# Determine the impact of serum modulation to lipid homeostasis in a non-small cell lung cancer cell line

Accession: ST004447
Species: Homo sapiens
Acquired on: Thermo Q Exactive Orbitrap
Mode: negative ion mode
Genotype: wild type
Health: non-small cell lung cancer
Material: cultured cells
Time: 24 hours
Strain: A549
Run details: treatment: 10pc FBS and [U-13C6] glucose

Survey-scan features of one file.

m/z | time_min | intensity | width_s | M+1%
793.508 | 16.12 | 2.0e5 | 7 | 47
929.113 | 16.12 | 1.9e5 | 296 | -
1009.158 | 16.12 | 1.7e5 | 290 | -
799.528 | 16.12 | 1.5e5 | 6 | 42
803.542 | 16.12 | 5.3e4 | 5 | 60
1168.223 | 16.12 | 4.7e4 | 133 | -
941.150 | 16.12 | 4.5e4 | 230 | -
1099.225 | 16.16 | 8.8e4 | 294 | -
666.453 | 16.17 | 9.6e4 | 7 | -
971.198 | 16.18 | 9.7e4 | 297 | -
669.463 | 16.18 | 5.8e4 | 8 | -
734.481 | 16.19 | 4.7e4 | 5 | -
537.489 | 16.20 | 1.3e5 | 8 | -
900.302 | 16.20 | 5.9e4 | 10 | -
1178.220 | 16.22 | 1.1e5 | 292 | 37
577.521 | 16.22 | 5.5e4 | 8 | -
1142.232 | 16.22 | 4.9e4 | 135 | -
1137.212 | 16.23 | 1.1e5 | 344 | -
538.493 | 16.23 | 5.1e4 | 7 | -
887.513 | 16.24 | 1.1e5 | 9 | 53
788.531 | 16.24 | 7.9e4 | 10 | 37
833.571 | 16.24 | 7.2e4 | 10 | 62
660.520 | 16.24 | 5.3e4 | 8 | -
877.484 | 16.24 | 5.3e4 | 9 | -
725.559 | 16.25 | 1.5e5 | 8 | 49
818.278 | 16.25 | 8.7e4 | 6 | 37
829.557 | 16.25 | 6.5e4 | 10 | 58
730.575 | 16.25 | 6.3e4 | 8 | -
932.257 | 16.25 | 6.3e4 | 5 | -
731.579 | 16.26 | 1.1e5 | 8 | 33
723.552 | 16.26 | 9.8e4 | 10 | -
893.533 | 16.26 | 7.9e4 | 8 | 50
727.566 | 16.27 | 2.0e5 | 8 | 40
787.528 | 16.27 | 1.8e5 | 8 | -
820.294 | 16.27 | 1.4e5 | 5 | 34
659.516 | 16.27 | 1.3e5 | 8 | -
709.509 | 16.27 | 9.9e4 | 9 | 40
855.517 | 16.27 | 5.7e4 | 9 | -
777.499 | 16.27 | 4.8e4 | 8 | -
800.307 | 16.28 | 4.8e4 | 6 | -
312.291 | 16.29 | 1.2e5 | 7 | -
798.522 | 16.29 | 4.8e4 | 5 | -
724.555 | 16.29 | 4.8e4 | 10 | -
425.400 | 16.29 | 4.6e4 | 50 | -
817.298 | 16.30 | 4.6e4 | 5 | -
775.529 | 16.31 | 4.8e4 | 17 | -
732.536 | 16.32 | 1.5e5 | 11 | -
729.526 | 16.33 | 1.3e5 | 10 | -
737.552 | 16.33 | 1.3e5 | 10 | 53
745.580 | 16.33 | 4.4e4 | 5 | -
733.539 | 16.34 | 1.9e5 | 10 | 68
730.529 | 16.34 | 1.7e5 | 10 | -
725.512 | 16.35 | 2.0e5 | 11 | -
731.532 | 16.35 | 1.9e5 | 11 | -
726.516 | 16.35 | 1.6e5 | 9 | 54
741.566 | 16.35 | 9.0e4 | 10 | -
768.317 | 16.35 | 6.7e4 | 6 | -
814.323 | 16.35 | 6.1e4 | 5 | -
498.322 | 16.36 | 5.1e4 | 4 | -
848.156 | 16.37 | 5.8e4 | 123 | -
743.573 | 16.37 | 5.5e4 | 10 | -
656.113 | 16.38 | 5.0e4 | 116 | -
584.301 | 16.40 | 4.9e4 | 4 | -
900.303 | 16.40 | 4.5e4 | 4 | -
1151.719 | 16.43 | 1.5e5 | 7 | 67
845.541 | 16.43 | 1.1e5 | 8 | 51
1174.795 | 16.43 | 4.8e4 | 4 | -
851.562 | 16.44 | 2.3e5 | 14 | 50
751.575 | 16.44 | 2.3e5 | 9 | 52
758.276 | 16.44 | 8.7e4 | 11 | -
521.494 | 16.44 | 7.2e4 | 7 | -
695.105 | 16.44 | 6.1e4 | 117 | -
1172.789 | 16.44 | 4.4e4 | 5 | -
848.552 | 16.45 | 1.4e5 | 16 | 58
744.582 | 16.45 | 8.0e4 | 8 | -
762.546 | 16.45 | 4.8e4 | 6 | -
757.595 | 16.46 | 2.2e5 | 8 | 33
685.533 | 16.46 | 1.9e5 | 8 | 48
898.568 | 16.46 | 1.6e5 | 8 | -
749.569 | 16.46 | 1.4e5 | 9 | 51
735.526 | 16.46 | 1.3e5 | 9 | 59
881.533 | 16.46 | 8.4e4 | 9 | 51
731.169 | 16.46 | 4.9e4 | 9 | -
691.571 | 16.47 | 9.9e4 | 7 | -
942.215 | 16.47 | 7.2e4 | 8 | 85
803.515 | 16.47 | 6.3e4 | 9 | -
743.555 | 16.47 | 5.0e4 | 14 | -
941.214 | 16.48 | 7.0e4 | 9 | -
1066.223 | 16.48 | 5.6e4 | 13 | 88
771.596 | 16.48 | 5.3e4 | 19 | -
909.194 | 16.48 | 4.6e4 | 7 | -
890.589 | 16.48 | 4.4e4 | 4 | -
753.536 | 16.49 | 1.7e5 | 20 | -
763.569 | 16.49 | 1.7e5 | 20 | 46
822.600 | 16.49 | 1.3e5 | 8 | 45
899.572 | 16.49 | 8.9e4 | 8 | 37
501.068 | 16.49 | 5.2e4 | 116 | -
968.234 | 16.49 | 4.9e4 | 8 | -
784.141 | 16.50 | 6.6e4 | 137 | -
955.239 | 16.50 | 5.2e4 | 7 | -
